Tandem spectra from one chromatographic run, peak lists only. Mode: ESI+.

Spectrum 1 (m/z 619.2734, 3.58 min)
m/z 284.0929 intensiteit 100
m/z 219.0851 intensiteit 75
m/z 593.7032 intensiteit 62
m/z 287.0984 intensiteit 61
m/z 531.0052 intensiteit 55
m/z 497.2225 intensiteit 53
m/z 441.0825 intensiteit 52
m/z 346.0822 intensiteit 51
m/z 442.2230 intensiteit 51
m/z 414.9043 intensiteit 50
m/z 218.1140 intensiteit 49
m/z 327.1456 intensiteit 49
m/z 309.0557 intensiteit 48
m/z 259.0077 intensiteit 47
m/z 252.1227 intensiteit 46
m/z 262.0995 intensiteit 46
m/z 377.2053 intensiteit 46
m/z 321.0323 intensiteit 45
m/z 293.0654 intensiteit 44
m/z 413.3566 intensiteit 43
m/z 512.2181 intensiteit 42
m/z 367.0031 intensiteit 41
m/z 372.1218 intensiteit 40
m/z 539.9969 intensiteit 40
m/z 248.1734 intensiteit 39
m/z 313.1185 intensiteit 39
m/z 558.0105 intensiteit 39
m/z 599.2611 intensiteit 39
m/z 231.1343 intensiteit 38
m/z 347.2133 intensiteit 37
m/z 205.1449 intensiteit 37
m/z 415.0976 intensiteit 37
m/z 487.1912 intensiteit 36
m/z 436.0941 intensiteit 34
m/z 386.1590 intensiteit 33
m/z 272.9397 intensiteit 33

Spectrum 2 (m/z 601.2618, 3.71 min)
m/z 408.1885 intensiteit 100
m/z 297.1513 intensiteit 25
m/z 409.1979 intensiteit 22
m/z 323.1002 intensiteit 21
m/z 184.0735 intensiteit 20
m/z 535.2318 intensiteit 18
m/z 591.2750 intensiteit 14
m/z 203.1711 intensiteit 13
m/z 173.0826 intensiteit 13
m/z 346.4035 intensiteit 13
m/z 340.1320 intensiteit 12
m/z 247.0787 intensiteit 12
m/z 545.9811 intensiteit 11
m/z 476.2140 intensiteit 11
m/z 261.0635 intensiteit 11
m/z 473.1889 intensiteit 10
m/z 205.0997 intensiteit 10
m/z 240.1360 intensiteit 10
m/z 376.9705 intensiteit 10
m/z 414.1228 intensiteit 10
m/z 337.0959 intensiteit 9
m/z 377.0920 intensiteit 9
m/z 581.2557 intensiteit 9
m/z 371.8031 intensiteit 9
m/z 594.7820 intensiteit 9
m/z 322.1049 intensiteit 9
m/z 569.2750 intensiteit 9
m/z 225.7428 intensiteit 9
m/z 293.0895 intensiteit 9
m/z 394.6809 intensiteit 9
m/z 497.1633 intensiteit 8
m/z 402.2567 intensiteit 8
m/z 230.0959 intensiteit 8
m/z 293.1301 intensiteit 8
m/z 272.1226 intensiteit 8
m/z 438.1380 intensiteit 8

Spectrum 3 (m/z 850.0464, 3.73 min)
m/z 808.0051 intensiteit 100
m/z 809.0269 intensiteit 25
m/z 796.6603 intensiteit 15
m/z 485.2076 intensiteit 15
m/z 753.2971 intensiteit 13
m/z 788.3158 intensiteit 13
m/z 343.0170 intensiteit 13
m/z 590.1919 intensiteit 13
m/z 707.1782 intensiteit 13
m/z 541.0650 intensiteit 12
m/z 262.0883 intensiteit 12
m/z 591.7014 intensiteit 11
m/z 780.5763 intensiteit 11
m/z 621.6112 intensiteit 11
m/z 589.2290 intensiteit 11
m/z 751.2861 intensiteit 11
m/z 550.9517 intensiteit 10
m/z 656.6827 intensiteit 10
m/z 683.7642 intensiteit 10
m/z 470.2466 intensiteit 9
m/z 723.2260 intensiteit 9
m/z 655.6212 intensiteit 9
m/z 692.2532 intensiteit 9
m/z 592.7350 intensiteit 9
m/z 578.4599 intensiteit 9
m/z 607.9451 intensiteit 9
m/z 713.2560 intensiteit 9
m/z 205.0983 intensiteit 8
m/z 238.0688 intensiteit 8
m/z 275.1678 intensiteit 8
m/z 807.8464 intensiteit 8
m/z 411.9431 intensiteit 8
m/z 577.3876 intensiteit 8
m/z 645.1960 intensiteit 8
m/z 826.3747 intensiteit 8
m/z 598.5975 intensiteit 8

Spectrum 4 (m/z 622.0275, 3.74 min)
m/z 540.0096 intensiteit 100
m/z 539.9860 intensiteit 95
m/z 444.1077 intensiteit 91
m/z 504.7221 intensiteit 81
m/z 380.9482 intensiteit 78
m/z 205.1374 intensiteit 76
m/z 351.1304 intensiteit 73
m/z 570.2490 intensiteit 64
m/z 509.1945 intensiteit 64
m/z 380.0158 intensiteit 63
m/z 491.9132 intensiteit 62
m/z 609.6931 intensiteit 62
m/z 304.0423 intensiteit 62
m/z 561.2751 intensiteit 62
m/z 464.9121 intensiteit 61
m/z 506.3759 intensiteit 58
m/z 475.9946 intensiteit 56
m/z 508.8005 intensiteit 56
m/z 424.2062 intensiteit 55
m/z 290.0929 intensiteit 54
m/z 454.1039 intensiteit 54
m/z 324.0962 intensiteit 53
m/z 396.1868 intensiteit 53
m/z 403.1982 intensiteit 53
m/z 422.7190 intensiteit 53
m/z 415.9756 intensiteit 52
m/z 425.1113 intensiteit 52
m/z 439.0120 intensiteit 52
m/z 197.0629 intensiteit 52
m/z 558.0161 intensiteit 52
m/z 422.1969 intensiteit 51
m/z 323.0717 intensiteit 50
m/z 608.9390 intensiteit 49
m/z 444.2217 intensiteit 48
m/z 405.6994 intensiteit 47
m/z 276.0891 intensiteit 46

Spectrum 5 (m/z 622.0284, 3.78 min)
m/z 622.0274 intensiteit 100
m/z 547.2194 intensiteit 12
m/z 244.1207 intensiteit 10
m/z 471.0921 intensiteit 10
m/z 420.4179 intensiteit 10
m/z 441.1879 intensiteit 9
m/z 427.1395 intensiteit 9
m/z 443.7034 intensiteit 9
m/z 496.1406 intensiteit 8
m/z 187.1035 intensiteit 8
m/z 351.1240 intensiteit 8
m/z 470.2339 intensiteit 8
m/z 601.3077 intensiteit 8
m/z 540.1688 intensiteit 8
m/z 402.2047 intensiteit 8
m/z 565.7919 intensiteit 8
m/z 252.2021 intensiteit 8
m/z 260.0602 intensiteit 7
m/z 409.6753 intensiteit 7
m/z 321.1544 intensiteit 7
m/z 245.1209 intensiteit 7
m/z 512.0126 intensiteit 7
m/z 400.9068 intensiteit 7
m/z 515.1920 intensiteit 7
m/z 365.1341 intensiteit 7
m/z 513.0849 intensiteit 7
m/z 562.2428 intensiteit 7
m/z 402.6524 intensiteit 7
m/z 480.2132 intensiteit 7
m/z 342.9828 intensiteit 7
m/z 605.1395 intensiteit 6
m/z 537.0870 intensiteit 6
m/z 529.2913 intensiteit 6
m/z 306.1189 intensiteit 6
m/z 323.0722 intensiteit 6
m/z 512.9332 intensiteit 6

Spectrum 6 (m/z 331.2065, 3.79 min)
m/z 331.2061 intensiteit 100
m/z 311.2387 intensiteit 19
m/z 181.0204 intensiteit 16
m/z 241.0951 intensiteit 13
m/z 227.1098 intensiteit 12
m/z 216.0869 intensiteit 11
m/z 224.0350 intensiteit 10
m/z 172.8867 intensiteit 9
m/z 250.0135 intensiteit 9
m/z 320.0388 intensiteit 9
m/z 311.1367 intensiteit 8
m/z 261.0360 intensiteit 8
m/z 200.0655 intensiteit 8
m/z 221.0674 intensiteit 8
m/z 250.1326 intensiteit 8
m/z 190.0966 intensiteit 8
m/z 212.1213 intensiteit 6
m/z 256.0696 intensiteit 6
m/z 219.0897 intensiteit 5
m/z 293.1784 intensiteit 5

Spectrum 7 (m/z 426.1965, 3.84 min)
m/z 234.1351 intensiteit 100
m/z 294.1554 intensiteit 60
m/z 235.1367 intensiteit 14
m/z 235.0582 intensiteit 11
m/z 311.2144 intensiteit 11
m/z 234.1726 intensiteit 10
m/z 306.1503 intensiteit 10
m/z 265.1723 intensiteit 9
m/z 288.0558 intensiteit 9
m/z 244.1158 intensiteit 9
m/z 331.9481 intensiteit 8
m/z 305.1101 intensiteit 8
m/z 250.8055 intensiteit 7
m/z 315.0739 intensiteit 7
m/z 295.1583 intensiteit 7
m/z 310.9878 intensiteit 7
m/z 262.1260 intensiteit 6
m/z 184.0728 intensiteit 6
m/z 288.0843 intensiteit 6
m/z 200.1024 intensiteit 6
m/z 290.1075 intensiteit 6
m/z 207.1515 intensiteit 6
m/z 392.1662 intensiteit 6
m/z 173.1356 intensiteit 6
m/z 368.2770 intensiteit 6
m/z 283.0621 intensiteit 6
m/z 311.1352 intensiteit 5
m/z 281.1538 intensiteit 5
m/z 372.2003 intensiteit 5
m/z 380.1817 intensiteit 5
m/z 329.0840 intensiteit 5
m/z 179.8814 intensiteit 4
m/z 224.9286 intensiteit 4
m/z 209.1239 intensiteit 4
m/z 217.0995 intensiteit 4
m/z 369.3768 intensiteit 3

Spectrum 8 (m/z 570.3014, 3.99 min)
m/z 184.0717 intensiteit 100
m/z 348.1948 intensiteit 18
m/z 281.1338 intensiteit 16
m/z 314.2231 intensiteit 16
m/z 437.2022 intensiteit 16
m/z 380.9365 intensiteit 16
m/z 400.0679 intensiteit 16
m/z 194.1263 intensiteit 15
m/z 327.1602 intensiteit 15
m/z 394.1341 intensiteit 15
m/z 271.0326 intensiteit 15
m/z 320.9626 intensiteit 15
m/z 500.2904 intensiteit 15
m/z 237.0204 intensiteit 14
m/z 400.7741 intensiteit 14
m/z 179.1064 intensiteit 14
m/z 463.2679 intensiteit 14
m/z 401.4439 intensiteit 14
m/z 349.0091 intensiteit 14
m/z 221.1460 intensiteit 13
m/z 350.6782 intensiteit 13
m/z 368.1671 intensiteit 13
m/z 213.1594 intensiteit 13
m/z 478.2139 intensiteit 12
m/z 283.0845 intensiteit 12
m/z 464.9527 intensiteit 12
m/z 268.0849 intensiteit 12
m/z 352.2397 intensiteit 12
m/z 440.2287 intensiteit 12
m/z 363.1561 intensiteit 11
m/z 447.2163 intensiteit 11
m/z 342.1052 intensiteit 11
m/z 519.2356 intensiteit 11
m/z 469.2238 intensiteit 11
m/z 211.9983 intensiteit 11
m/z 460.2321 intensiteit 11

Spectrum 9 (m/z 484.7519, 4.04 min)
m/z 466.2774 intensiteit 100
m/z 369.2192 intensiteit 40
m/z 217.1390 intensiteit 33
m/z 184.0732 intensiteit 31
m/z 185.1062 intensiteit 29
m/z 467.2787 intensiteit 29
m/z 255.1675 intensiteit 28
m/z 427.2262 intensiteit 27
m/z 261.9944 intensiteit 23
m/z 193.1137 intensiteit 22
m/z 195.1113 intensiteit 20
m/z 404.1000 intensiteit 20
m/z 225.1584 intensiteit 20
m/z 276.1931 intensiteit 20
m/z 331.2154 intensiteit 20
m/z 280.0554 intensiteit 19
m/z 369.1723 intensiteit 19
m/z 254.1630 intensiteit 19
m/z 214.1244 intensiteit 19
m/z 213.1220 intensiteit 18
m/z 291.1353 intensiteit 18
m/z 343.2854 intensiteit 18
m/z 297.9678 intensiteit 18
m/z 231.1186 intensiteit 17
m/z 256.1109 intensiteit 17
m/z 273.1194 intensiteit 17
m/z 446.2735 intensiteit 17
m/z 389.0250 intensiteit 16
m/z 350.9766 intensiteit 16
m/z 292.2036 intensiteit 16
m/z 419.8282 intensiteit 16
m/z 307.1750 intensiteit 15
m/z 369.1489 intensiteit 15
m/z 423.2602 intensiteit 15
m/z 401.2273 intensiteit 15
m/z 267.0964 intensiteit 15

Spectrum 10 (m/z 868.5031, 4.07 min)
m/z 868.4980 intensiteit 100
m/z 493.0141 intensiteit 11
m/z 704.8469 intensiteit 11
m/z 595.2039 intensiteit 10
m/z 400.2058 intensiteit 10
m/z 385.1555 intensiteit 10
m/z 510.7366 intensiteit 10
m/z 655.7247 intensiteit 10
m/z 551.5482 intensiteit 10
m/z 829.9966 intensiteit 9
m/z 348.7975 intensiteit 9
m/z 488.9213 intensiteit 9
m/z 591.6270 intensiteit 9
m/z 473.2166 intensiteit 9
m/z 792.6886 intensiteit 9
m/z 663.0211 intensiteit 9
m/z 770.2905 intensiteit 9
m/z 662.7501 intensiteit 8
m/z 484.8939 intensiteit 8
m/z 310.2157 intensiteit 8
m/z 406.1404 intensiteit 8
m/z 624.2648 intensiteit 8
m/z 570.6667 intensiteit 8
m/z 378.8863 intensiteit 7
m/z 452.9768 intensiteit 7
m/z 459.1969 intensiteit 7
m/z 496.1534 intensiteit 7
m/z 540.2769 intensiteit 7
m/z 738.8259 intensiteit 7
m/z 529.2485 intensiteit 7
m/z 844.2299 intensiteit 7
m/z 670.9691 intensiteit 7
m/z 743.6157 intensiteit 7
m/z 178.0619 intensiteit 7
m/z 521.2121 intensiteit 7
m/z 667.2230 intensiteit 7

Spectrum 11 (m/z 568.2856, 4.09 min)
m/z 184.0746 intensiteit 100
m/z 195.0678 intensiteit 24
m/z 341.0985 intensiteit 23
m/z 260.9771 intensiteit 23
m/z 418.7152 intensiteit 19
m/z 448.1659 intensiteit 19
m/z 527.6774 intensiteit 18
m/z 310.1697 intensiteit 18
m/z 474.2683 intensiteit 18
m/z 279.1718 intensiteit 17
m/z 320.8861 intensiteit 17
m/z 213.1401 intensiteit 17
m/z 225.1145 intensiteit 16
m/z 313.0916 intensiteit 16
m/z 250.0757 intensiteit 15
m/z 383.1306 intensiteit 15
m/z 234.0299 intensiteit 15
m/z 277.0284 intensiteit 15
m/z 269.0691 intensiteit 15
m/z 504.2384 intensiteit 15
m/z 214.1637 intensiteit 15
m/z 412.0307 intensiteit 14
m/z 240.0685 intensiteit 14
m/z 520.8508 intensiteit 13
m/z 247.0949 intensiteit 13
m/z 372.8147 intensiteit 13
m/z 227.2298 intensiteit 13
m/z 547.2809 intensiteit 13
m/z 385.1332 intensiteit 13
m/z 419.2364 intensiteit 13
m/z 445.0900 intensiteit 13
m/z 353.2431 intensiteit 12
m/z 416.1037 intensiteit 12
m/z 467.0542 intensiteit 12
m/z 510.9226 intensiteit 12
m/z 311.1593 intensiteit 12

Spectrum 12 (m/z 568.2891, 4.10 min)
m/z 184.0763 intensiteit 100
m/z 240.1032 intensiteit 26
m/z 322.9020 intensiteit 24
m/z 405.1003 intensiteit 23
m/z 503.6882 intensiteit 22
m/z 317.1188 intensiteit 21
m/z 361.3460 intensiteit 19
m/z 431.1320 intensiteit 19
m/z 450.9057 intensiteit 19
m/z 290.7440 intensiteit 19
m/z 410.2051 intensiteit 18
m/z 468.2409 intensiteit 17
m/z 236.0328 intensiteit 17
m/z 211.0395 intensiteit 17
m/z 346.0392 intensiteit 16
m/z 304.9644 intensiteit 16
m/z 237.1237 intensiteit 15
m/z 291.0899 intensiteit 15
m/z 349.9872 intensiteit 15
m/z 335.1808 intensiteit 15
m/z 338.8736 intensiteit 15
m/z 496.9987 intensiteit 14
m/z 551.3071 intensiteit 14
m/z 526.2025 intensiteit 14
m/z 332.1145 intensiteit 14
m/z 402.2236 intensiteit 14
m/z 215.1185 intensiteit 14
m/z 191.1739 intensiteit 13
m/z 235.0819 intensiteit 13
m/z 443.0322 intensiteit 13
m/z 423.2219 intensiteit 13
m/z 424.7381 intensiteit 13
m/z 489.2944 intensiteit 13
m/z 358.1193 intensiteit 13
m/z 426.2309 intensiteit 12
m/z 565.3217 intensiteit 12

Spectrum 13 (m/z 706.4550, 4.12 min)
m/z 706.4506 intensiteit 100
m/z 184.0727 intensiteit 17
m/z 405.1799 intensiteit 9
m/z 420.1761 intensiteit 8
m/z 328.8637 intensiteit 7
m/z 559.6348 intensiteit 7
m/z 667.8478 intensiteit 7
m/z 185.0702 intensiteit 7
m/z 392.0213 intensiteit 7
m/z 604.0773 intensiteit 7
m/z 538.2291 intensiteit 6
m/z 412.0928 intensiteit 6
m/z 507.5399 intensiteit 6
m/z 502.9230 intensiteit 6
m/z 405.7425 intensiteit 6
m/z 496.7260 intensiteit 6
m/z 567.6221 intensiteit 6
m/z 437.0420 intensiteit 6
m/z 497.1650 intensiteit 6
m/z 565.6890 intensiteit 6
m/z 398.1096 intensiteit 6
m/z 309.1403 intensiteit 5
m/z 621.2544 intensiteit 5
m/z 365.9896 intensiteit 5
m/z 381.1474 intensiteit 5
m/z 420.5170 intensiteit 5
m/z 581.3272 intensiteit 5
m/z 417.2530 intensiteit 5
m/z 625.2828 intensiteit 5
m/z 596.9307 intensiteit 5
m/z 599.2788 intensiteit 5
m/z 533.2587 intensiteit 5
m/z 559.1138 intensiteit 5
m/z 303.1210 intensiteit 5
m/z 541.8900 intensiteit 5
m/z 660.3238 intensiteit 5

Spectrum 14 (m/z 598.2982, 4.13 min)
m/z 184.0726 intensiteit 100
m/z 413.0215 intensiteit 13
m/z 196.0401 intensiteit 13
m/z 352.0267 intensiteit 12
m/z 441.6666 intensiteit 12
m/z 456.9674 intensiteit 12
m/z 464.1654 intensiteit 11
m/z 257.0366 intensiteit 11
m/z 209.0432 intensiteit 10
m/z 469.2850 intensiteit 9
m/z 226.0745 intensiteit 9
m/z 274.1769 intensiteit 9
m/z 438.2205 intensiteit 9
m/z 254.1215 intensiteit 9
m/z 384.9183 intensiteit 9
m/z 385.8532 intensiteit 9
m/z 540.5786 intensiteit 9
m/z 246.1475 intensiteit 8
m/z 494.1058 intensiteit 8
m/z 562.0797 intensiteit 8
m/z 270.1562 intensiteit 8
m/z 280.9180 intensiteit 8
m/z 305.1454 intensiteit 8
m/z 274.1948 intensiteit 8
m/z 185.0769 intensiteit 8
m/z 349.1899 intensiteit 8
m/z 417.2222 intensiteit 8
m/z 228.1055 intensiteit 7
m/z 253.0597 intensiteit 7
m/z 297.1099 intensiteit 7
m/z 321.1534 intensiteit 7
m/z 467.1867 intensiteit 7
m/z 583.3113 intensiteit 7
m/z 241.0798 intensiteit 7
m/z 564.2174 intensiteit 7
m/z 410.1869 intensiteit 7

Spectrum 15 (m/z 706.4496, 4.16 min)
m/z 706.4528 intensiteit 100
m/z 454.2265 intensiteit 11
m/z 407.1806 intensiteit 10
m/z 599.3171 intensiteit 9
m/z 273.0994 intensiteit 9
m/z 344.0814 intensiteit 9
m/z 184.0755 intensiteit 8
m/z 312.1644 intensiteit 8
m/z 415.1231 intensiteit 7
m/z 210.8826 intensiteit 7
m/z 334.1016 intensiteit 7
m/z 380.2036 intensiteit 7
m/z 308.1315 intensiteit 7
m/z 476.8809 intensiteit 7
m/z 445.9131 intensiteit 7
m/z 518.7596 intensiteit 7
m/z 604.2917 intensiteit 7
m/z 650.2361 intensiteit 7
m/z 406.2237 intensiteit 7
m/z 523.3004 intensiteit 7
m/z 525.1394 intensiteit 7
m/z 366.1399 intensiteit 7
m/z 442.2001 intensiteit 7
m/z 319.1436 intensiteit 7
m/z 430.1139 intensiteit 7
m/z 543.2664 intensiteit 7
m/z 683.4200 intensiteit 7
m/z 656.2453 intensiteit 6
m/z 458.1539 intensiteit 6
m/z 508.0710 intensiteit 6
m/z 654.3386 intensiteit 6
m/z 473.9092 intensiteit 6
m/z 566.5331 intensiteit 6
m/z 592.7883 intensiteit 6
m/z 611.2072 intensiteit 6
m/z 655.3250 intensiteit 6

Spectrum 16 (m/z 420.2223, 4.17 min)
m/z 288.1825 intensiteit 100
m/z 253.0805 intensiteit 17
m/z 243.1001 intensiteit 14
m/z 289.1839 intensiteit 13
m/z 253.1926 intensiteit 12
m/z 355.0602 intensiteit 12
m/z 291.2069 intensiteit 11
m/z 368.7614 intensiteit 11
m/z 274.8664 intensiteit 10
m/z 323.1993 intensiteit 10
m/z 356.2131 intensiteit 10
m/z 253.8352 intensiteit 10
m/z 284.9863 intensiteit 9
m/z 182.0871 intensiteit 9
m/z 212.0896 intensiteit 9
m/z 213.2013 intensiteit 9
m/z 178.0847 intensiteit 9
m/z 297.9297 intensiteit 9
m/z 388.0305 intensiteit 9
m/z 258.1660 intensiteit 9
m/z 282.1110 intensiteit 9
m/z 250.1051 intensiteit 8
m/z 290.9964 intensiteit 8
m/z 243.0313 intensiteit 8
m/z 386.1851 intensiteit 8
m/z 366.0688 intensiteit 7
m/z 344.8710 intensiteit 7
m/z 417.2345 intensiteit 7
m/z 350.9255 intensiteit 7
m/z 351.0884 intensiteit 7
m/z 273.1545 intensiteit 7
m/z 228.9014 intensiteit 7
m/z 285.0984 intensiteit 7
m/z 384.0381 intensiteit 7
m/z 317.1198 intensiteit 7
m/z 338.1428 intensiteit 6

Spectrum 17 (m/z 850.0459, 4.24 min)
m/z 807.9998 intensiteit 100
m/z 556.8170 intensiteit 16
m/z 656.5813 intensiteit 15
m/z 695.9904 intensiteit 14
m/z 811.8547 intensiteit 14
m/z 578.1922 intensiteit 14
m/z 294.9970 intensiteit 14
m/z 479.7306 intensiteit 13
m/z 808.9903 intensiteit 13
m/z 644.8245 intensiteit 13
m/z 675.2194 intensiteit 13
m/z 812.7130 intensiteit 12
m/z 616.4521 intensiteit 12
m/z 751.0028 intensiteit 12
m/z 480.8756 intensiteit 12
m/z 562.0004 intensiteit 11
m/z 632.2448 intensiteit 11
m/z 722.2274 intensiteit 11
m/z 522.6521 intensiteit 10
m/z 675.3415 intensiteit 10
m/z 801.3448 intensiteit 10
m/z 606.7106 intensiteit 10
m/z 761.2034 intensiteit 10
m/z 755.7667 intensiteit 10
m/z 778.6175 intensiteit 10
m/z 256.3197 intensiteit 9
m/z 715.2755 intensiteit 9
m/z 664.6044 intensiteit 9
m/z 672.3029 intensiteit 9
m/z 686.2726 intensiteit 9
m/z 591.0686 intensiteit 9
m/z 213.0839 intensiteit 9
m/z 223.0671 intensiteit 9
m/z 620.0956 intensiteit 9
m/z 626.9744 intensiteit 8
m/z 385.2235 intensiteit 8

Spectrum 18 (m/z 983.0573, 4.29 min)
m/z 921.9880 intensiteit 100
m/z 922.0340 intensiteit 59
m/z 922.9979 intensiteit 46
m/z 888.0950 intensiteit 19
m/z 636.7316 intensiteit 18
m/z 213.0831 intensiteit 18
m/z 698.1021 intensiteit 18
m/z 487.2233 intensiteit 16
m/z 741.3806 intensiteit 16
m/z 601.1717 intensiteit 15
m/z 714.8765 intensiteit 15
m/z 813.2523 intensiteit 15
m/z 320.1546 intensiteit 14
m/z 281.2038 intensiteit 14
m/z 448.0879 intensiteit 13
m/z 751.1398 intensiteit 13
m/z 627.1051 intensiteit 13
m/z 883.3694 intensiteit 13
m/z 433.2313 intensiteit 12
m/z 718.0500 intensiteit 12
m/z 924.0318 intensiteit 12
m/z 931.4067 intensiteit 12
m/z 818.7969 intensiteit 11
m/z 881.5090 intensiteit 11
m/z 615.6360 intensiteit 11
m/z 344.1500 intensiteit 11
m/z 889.3367 intensiteit 11
m/z 627.7563 intensiteit 11
m/z 425.1436 intensiteit 11
m/z 459.1619 intensiteit 11
m/z 311.1854 intensiteit 10
m/z 475.0910 intensiteit 10
m/z 894.2477 intensiteit 10
m/z 947.4109 intensiteit 10
m/z 334.1080 intensiteit 10
m/z 713.1959 intensiteit 10

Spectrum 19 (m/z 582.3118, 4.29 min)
m/z 184.0742 intensiteit 100
m/z 471.2676 intensiteit 24
m/z 532.1547 intensiteit 22
m/z 582.3190 intensiteit 20
m/z 275.1408 intensiteit 19
m/z 429.2463 intensiteit 18
m/z 382.7125 intensiteit 18
m/z 326.6577 intensiteit 17
m/z 342.1708 intensiteit 15
m/z 579.2265 intensiteit 15
m/z 498.0595 intensiteit 14
m/z 285.1024 intensiteit 14
m/z 222.9154 intensiteit 14
m/z 479.7567 intensiteit 14
m/z 239.1208 intensiteit 14
m/z 388.1618 intensiteit 13
m/z 248.1541 intensiteit 13
m/z 278.1029 intensiteit 13
m/z 298.9025 intensiteit 13
m/z 450.1383 intensiteit 12
m/z 185.0711 intensiteit 12
m/z 326.9728 intensiteit 12
m/z 459.2022 intensiteit 12
m/z 367.1874 intensiteit 12
m/z 423.1942 intensiteit 12
m/z 434.8948 intensiteit 12
m/z 374.1810 intensiteit 12
m/z 303.1524 intensiteit 11
m/z 333.1797 intensiteit 11
m/z 256.1155 intensiteit 11
m/z 291.1956 intensiteit 11
m/z 405.2256 intensiteit 11
m/z 273.0555 intensiteit 11
m/z 468.1786 intensiteit 11
m/z 268.1097 intensiteit 11
m/z 409.1750 intensiteit 11

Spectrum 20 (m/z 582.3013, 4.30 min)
m/z 184.0727 intensiteit 100
m/z 531.7345 intensiteit 18
m/z 385.6751 intensiteit 17
m/z 450.2171 intensiteit 16
m/z 551.8044 intensiteit 16
m/z 240.2165 intensiteit 16
m/z 509.1694 intensiteit 16
m/z 360.9600 intensiteit 15
m/z 275.1552 intensiteit 15
m/z 289.1006 intensiteit 15
m/z 352.2053 intensiteit 15
m/z 223.1143 intensiteit 14
m/z 432.8123 intensiteit 14
m/z 488.3235 intensiteit 14
m/z 193.0426 intensiteit 13
m/z 416.9687 intensiteit 13
m/z 440.2489 intensiteit 13
m/z 442.1971 intensiteit 13
m/z 492.1138 intensiteit 13
m/z 369.2431 intensiteit 12
m/z 316.0868 intensiteit 12
m/z 330.1916 intensiteit 12
m/z 291.1458 intensiteit 11
m/z 325.1623 intensiteit 11
m/z 371.1234 intensiteit 11
m/z 314.9696 intensiteit 11
m/z 532.3278 intensiteit 11
m/z 308.1770 intensiteit 11
m/z 328.0382 intensiteit 11
m/z 369.1770 intensiteit 11
m/z 415.8838 intensiteit 11
m/z 429.2527 intensiteit 11
m/z 417.1531 intensiteit 10
m/z 204.9811 intensiteit 10
m/z 240.1702 intensiteit 10
m/z 264.1228 intensiteit 10

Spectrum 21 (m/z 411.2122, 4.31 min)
m/z 411.2093 intensiteit 100
m/z 178.0969 intensiteit 12
m/z 237.0408 intensiteit 11
m/z 289.7417 intensiteit 10
m/z 267.0913 intensiteit 9
m/z 209.0819 intensiteit 9
m/z 345.1067 intensiteit 9
m/z 193.1237 intensiteit 8
m/z 195.0363 intensiteit 8
m/z 312.1976 intensiteit 8
m/z 244.0860 intensiteit 8
m/z 369.6553 intensiteit 8
m/z 233.0763 intensiteit 8
m/z 210.1506 intensiteit 7
m/z 184.0710 intensiteit 7
m/z 278.9226 intensiteit 7
m/z 278.1003 intensiteit 7
m/z 333.2055 intensiteit 7
m/z 304.1519 intensiteit 7
m/z 332.1492 intensiteit 6
m/z 291.2038 intensiteit 6
m/z 259.0841 intensiteit 6
m/z 324.2551 intensiteit 6
m/z 163.1492 intensiteit 6
m/z 224.2354 intensiteit 6
m/z 292.1370 intensiteit 6
m/z 243.0038 intensiteit 5
m/z 232.9313 intensiteit 5
m/z 376.9494 intensiteit 5
m/z 220.9646 intensiteit 5
m/z 395.2929 intensiteit 4
m/z 271.0913 intensiteit 4
m/z 271.1360 intensiteit 4
m/z 343.2359 intensiteit 4
m/z 355.2079 intensiteit 4
m/z 200.1240 intensiteit 3

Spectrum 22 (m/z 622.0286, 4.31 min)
m/z 622.0262 intensiteit 100
m/z 184.0738 intensiteit 41
m/z 558.0170 intensiteit 14
m/z 461.2279 intensiteit 13
m/z 375.1002 intensiteit 11
m/z 383.2496 intensiteit 11
m/z 383.4132 intensiteit 11
m/z 518.2509 intensiteit 10
m/z 584.2501 intensiteit 10
m/z 207.1022 intensiteit 10
m/z 185.0821 intensiteit 9
m/z 546.0032 intensiteit 9
m/z 526.1387 intensiteit 9
m/z 294.9492 intensiteit 9
m/z 183.1473 intensiteit 9
m/z 443.1070 intensiteit 8
m/z 585.3609 intensiteit 8
m/z 389.3869 intensiteit 8
m/z 440.2567 intensiteit 8
m/z 517.9540 intensiteit 8
m/z 363.2637 intensiteit 8
m/z 620.3705 intensiteit 7
m/z 318.0070 intensiteit 7
m/z 513.2004 intensiteit 7
m/z 245.1111 intensiteit 7
m/z 413.1639 intensiteit 7
m/z 188.1162 intensiteit 7
m/z 549.3134 intensiteit 7
m/z 262.1345 intensiteit 7
m/z 373.2182 intensiteit 7
m/z 548.9944 intensiteit 7
m/z 240.9485 intensiteit 6
m/z 490.0799 intensiteit 6
m/z 283.1258 intensiteit 6
m/z 465.9424 intensiteit 6
m/z 479.1440 intensiteit 6

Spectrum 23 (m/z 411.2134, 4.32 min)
m/z 411.2123 intensiteit 100
m/z 184.0729 intensiteit 15
m/z 248.1696 intensiteit 9
m/z 232.0848 intensiteit 8
m/z 228.0554 intensiteit 7
m/z 203.1505 intensiteit 6
m/z 283.0827 intensiteit 6
m/z 345.1872 intensiteit 6
m/z 216.0996 intensiteit 6
m/z 229.1554 intensiteit 6
m/z 294.1315 intensiteit 6
m/z 241.0912 intensiteit 6
m/z 199.1480 intensiteit 6
m/z 224.1678 intensiteit 6
m/z 381.2174 intensiteit 5
m/z 379.1674 intensiteit 5
m/z 239.1314 intensiteit 5
m/z 291.1681 intensiteit 5
m/z 373.1923 intensiteit 5
m/z 394.2330 intensiteit 5
m/z 352.1341 intensiteit 5
m/z 365.2298 intensiteit 5
m/z 214.0778 intensiteit 5
m/z 220.1515 intensiteit 5
m/z 263.0815 intensiteit 4
m/z 328.9734 intensiteit 4
m/z 353.2317 intensiteit 4
m/z 204.0326 intensiteit 4
m/z 238.1356 intensiteit 4
m/z 293.0298 intensiteit 4
m/z 346.2361 intensiteit 4
m/z 243.0988 intensiteit 4
m/z 323.1249 intensiteit 4
m/z 378.2635 intensiteit 4
m/z 275.0580 intensiteit 4
m/z 334.2336 intensiteit 4

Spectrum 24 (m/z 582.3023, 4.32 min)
m/z 184.0769 intensiteit 100
m/z 475.1530 intensiteit 22
m/z 313.0895 intensiteit 21
m/z 358.2050 intensiteit 20
m/z 201.0970 intensiteit 19
m/z 326.9158 intensiteit 19
m/z 364.1889 intensiteit 17
m/z 272.0644 intensiteit 17
m/z 482.1855 intensiteit 16
m/z 185.0768 intensiteit 16
m/z 451.2320 intensiteit 15
m/z 331.0652 intensiteit 15
m/z 412.0269 intensiteit 15
m/z 511.1717 intensiteit 14
m/z 323.1549 intensiteit 13
m/z 388.0963 intensiteit 13
m/z 563.1342 intensiteit 13
m/z 328.1294 intensiteit 13
m/z 369.1758 intensiteit 13
m/z 563.6681 intensiteit 12
m/z 185.1059 intensiteit 12
m/z 285.0052 intensiteit 12
m/z 353.2910 intensiteit 12
m/z 437.0733 intensiteit 12
m/z 284.0742 intensiteit 12
m/z 456.1454 intensiteit 12
m/z 532.3101 intensiteit 11
m/z 423.1534 intensiteit 11
m/z 419.9338 intensiteit 11
m/z 184.0402 intensiteit 11
m/z 554.2110 intensiteit 11
m/z 243.1151 intensiteit 11
m/z 297.0700 intensiteit 11
m/z 520.2227 intensiteit 11
m/z 239.1447 intensiteit 11
m/z 265.2018 intensiteit 11

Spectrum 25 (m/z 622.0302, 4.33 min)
m/z 622.0273 intensiteit 100
m/z 540.0133 intensiteit 23
m/z 453.1519 intensiteit 16
m/z 409.0568 intensiteit 16
m/z 313.1759 intensiteit 15
m/z 448.7734 intensiteit 15
m/z 376.1008 intensiteit 15
m/z 283.1675 intensiteit 14
m/z 477.0123 intensiteit 14
m/z 487.2088 intensiteit 14
m/z 306.1305 intensiteit 14
m/z 269.0891 intensiteit 13
m/z 353.1209 intensiteit 13
m/z 411.2108 intensiteit 13
m/z 353.2236 intensiteit 13
m/z 582.2437 intensiteit 13
m/z 297.2130 intensiteit 12
m/z 478.2096 intensiteit 12
m/z 468.1428 intensiteit 12
m/z 607.2665 intensiteit 12
m/z 475.9978 intensiteit 12
m/z 184.0760 intensiteit 12
m/z 423.6857 intensiteit 12
m/z 461.2625 intensiteit 12
m/z 277.1089 intensiteit 11
m/z 225.0775 intensiteit 11
m/z 536.2991 intensiteit 11
m/z 432.2113 intensiteit 11
m/z 465.6580 intensiteit 11
m/z 544.7460 intensiteit 11
m/z 603.2984 intensiteit 10
m/z 221.1306 intensiteit 10
m/z 217.0613 intensiteit 10
m/z 367.1077 intensiteit 10
m/z 398.2654 intensiteit 10
m/z 450.2437 intensiteit 10

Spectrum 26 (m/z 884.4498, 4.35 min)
m/z 884.4556 intensiteit 100
m/z 866.4275 intensiteit 77
m/z 867.4311 intensiteit 40
m/z 830.4404 intensiteit 30
m/z 690.4194 intensiteit 26
m/z 266.0873 intensiteit 24
m/z 410.0385 intensiteit 23
m/z 422.0071 intensiteit 21
m/z 411.2213 intensiteit 19
m/z 442.4985 intensiteit 19
m/z 690.9675 intensiteit 19
m/z 768.8122 intensiteit 19
m/z 828.5198 intensiteit 19
m/z 636.5972 intensiteit 18
m/z 849.4395 intensiteit 18
m/z 694.2745 intensiteit 18
m/z 682.3840 intensiteit 18
m/z 831.4298 intensiteit 18
m/z 770.3986 intensiteit 18
m/z 374.2010 intensiteit 17
m/z 381.2449 intensiteit 17
m/z 680.2422 intensiteit 17
m/z 818.2579 intensiteit 17
m/z 812.3959 intensiteit 17
m/z 848.4343 intensiteit 17
m/z 691.3578 intensiteit 16
m/z 788.3491 intensiteit 16
m/z 723.4020 intensiteit 15
m/z 610.1229 intensiteit 15
m/z 654.3879 intensiteit 15
m/z 555.3127 intensiteit 15
m/z 559.1710 intensiteit 15
m/z 659.1219 intensiteit 15
m/z 559.0580 intensiteit 15
m/z 243.0945 intensiteit 14
m/z 483.2142 intensiteit 14

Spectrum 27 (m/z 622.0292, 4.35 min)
m/z 622.0281 intensiteit 100
m/z 540.0091 intensiteit 29
m/z 493.8830 intensiteit 21
m/z 343.2471 intensiteit 20
m/z 359.0753 intensiteit 20
m/z 513.1843 intensiteit 20
m/z 398.1436 intensiteit 19
m/z 184.0730 intensiteit 18
m/z 364.4445 intensiteit 18
m/z 482.9683 intensiteit 18
m/z 385.2561 intensiteit 18
m/z 273.0807 intensiteit 17
m/z 413.3818 intensiteit 17
m/z 539.9602 intensiteit 16
m/z 596.7567 intensiteit 16
m/z 399.1934 intensiteit 16
m/z 418.2466 intensiteit 16
m/z 613.8500 intensiteit 16
m/z 350.9435 intensiteit 15
m/z 336.2078 intensiteit 15
m/z 607.2067 intensiteit 15
m/z 239.1404 intensiteit 14
m/z 448.2533 intensiteit 14
m/z 290.2225 intensiteit 14
m/z 620.3199 intensiteit 14
m/z 466.2222 intensiteit 14
m/z 613.8112 intensiteit 14
m/z 435.9757 intensiteit 13
m/z 400.9915 intensiteit 13
m/z 475.9939 intensiteit 13
m/z 228.1191 intensiteit 13
m/z 250.9862 intensiteit 12
m/z 387.9878 intensiteit 12
m/z 392.0849 intensiteit 12
m/z 456.0082 intensiteit 12
m/z 477.9816 intensiteit 12

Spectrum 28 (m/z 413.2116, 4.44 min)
m/z 413.2116 intensiteit 100
m/z 381.1830 intensiteit 18
m/z 184.0743 intensiteit 16
m/z 315.1751 intensiteit 14
m/z 349.1701 intensiteit 11
m/z 368.0914 intensiteit 10
m/z 411.2103 intensiteit 10
m/z 346.8874 intensiteit 9
m/z 392.2111 intensiteit 9
m/z 295.2059 intensiteit 9
m/z 319.1810 intensiteit 8
m/z 337.1537 intensiteit 8
m/z 312.1043 intensiteit 8
m/z 395.2068 intensiteit 7
m/z 272.1063 intensiteit 7
m/z 356.0620 intensiteit 7
m/z 370.1348 intensiteit 7
m/z 199.1940 intensiteit 7
m/z 365.1905 intensiteit 6
m/z 369.1763 intensiteit 6
m/z 309.1073 intensiteit 6
m/z 334.1696 intensiteit 6
m/z 252.0947 intensiteit 6
m/z 249.9754 intensiteit 6
m/z 315.0559 intensiteit 6
m/z 382.1968 intensiteit 5
m/z 281.1068 intensiteit 5
m/z 399.2422 intensiteit 4

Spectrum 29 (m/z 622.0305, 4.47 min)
m/z 622.0320 intensiteit 100
m/z 184.0744 intensiteit 52
m/z 540.0120 intensiteit 35
m/z 271.1312 intensiteit 17
m/z 414.0452 intensiteit 17
m/z 558.0022 intensiteit 14
m/z 335.0739 intensiteit 14
m/z 185.0771 intensiteit 14
m/z 215.1529 intensiteit 14
m/z 346.1750 intensiteit 14
m/z 282.1161 intensiteit 13
m/z 204.9109 intensiteit 13
m/z 293.1848 intensiteit 12
m/z 553.0333 intensiteit 12
m/z 287.0269 intensiteit 11
m/z 193.1576 intensiteit 11
m/z 603.3412 intensiteit 11
m/z 277.1791 intensiteit 11
m/z 463.2103 intensiteit 10
m/z 558.0374 intensiteit 10
m/z 410.1931 intensiteit 10
m/z 337.0972 intensiteit 10
m/z 370.1056 intensiteit 10
m/z 265.1678 intensiteit 10
m/z 380.2006 intensiteit 10
m/z 400.3328 intensiteit 9
m/z 291.9148 intensiteit 9
m/z 336.2576 intensiteit 9
m/z 569.0680 intensiteit 9
m/z 226.1066 intensiteit 9
m/z 247.0874 intensiteit 9
m/z 357.1830 intensiteit 9
m/z 581.2036 intensiteit 9
m/z 603.3754 intensiteit 9
m/z 365.1343 intensiteit 9
m/z 456.2478 intensiteit 9

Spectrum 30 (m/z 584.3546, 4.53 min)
m/z 184.0700 intensiteit 100
m/z 486.7655 intensiteit 26
m/z 196.0848 intensiteit 26
m/z 412.2113 intensiteit 26
m/z 230.1209 intensiteit 25
m/z 516.3156 intensiteit 22
m/z 545.0022 intensiteit 21
m/z 465.8910 intensiteit 20
m/z 398.4150 intensiteit 20
m/z 521.2319 intensiteit 20
m/z 227.1055 intensiteit 20
m/z 326.3469 intensiteit 19
m/z 279.2064 intensiteit 19
m/z 370.1104 intensiteit 17
m/z 374.7191 intensiteit 17
m/z 480.2031 intensiteit 17
m/z 197.0871 intensiteit 16
m/z 572.9673 intensiteit 16
m/z 236.1193 intensiteit 16
m/z 452.1231 intensiteit 16
m/z 211.0697 intensiteit 16
m/z 351.2354 intensiteit 16
m/z 551.2600 intensiteit 16
m/z 318.1010 intensiteit 15
m/z 323.1860 intensiteit 15
m/z 387.1432 intensiteit 15
m/z 458.9452 intensiteit 15
m/z 513.2011 intensiteit 15
m/z 395.1988 intensiteit 15
m/z 569.7046 intensiteit 14
m/z 343.2537 intensiteit 14
m/z 385.1451 intensiteit 13
m/z 430.2762 intensiteit 13
m/z 408.0713 intensiteit 12
m/z 582.3461 intensiteit 12
m/z 346.0005 intensiteit 12

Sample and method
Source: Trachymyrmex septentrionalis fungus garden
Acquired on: maXis
Study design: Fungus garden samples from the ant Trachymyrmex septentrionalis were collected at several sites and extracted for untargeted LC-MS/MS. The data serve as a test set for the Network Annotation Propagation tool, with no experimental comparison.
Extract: dichloromethane/methanol
Method: C18 reversed phase, ESI, maXis Q-TOF
Material: fungus garden
Data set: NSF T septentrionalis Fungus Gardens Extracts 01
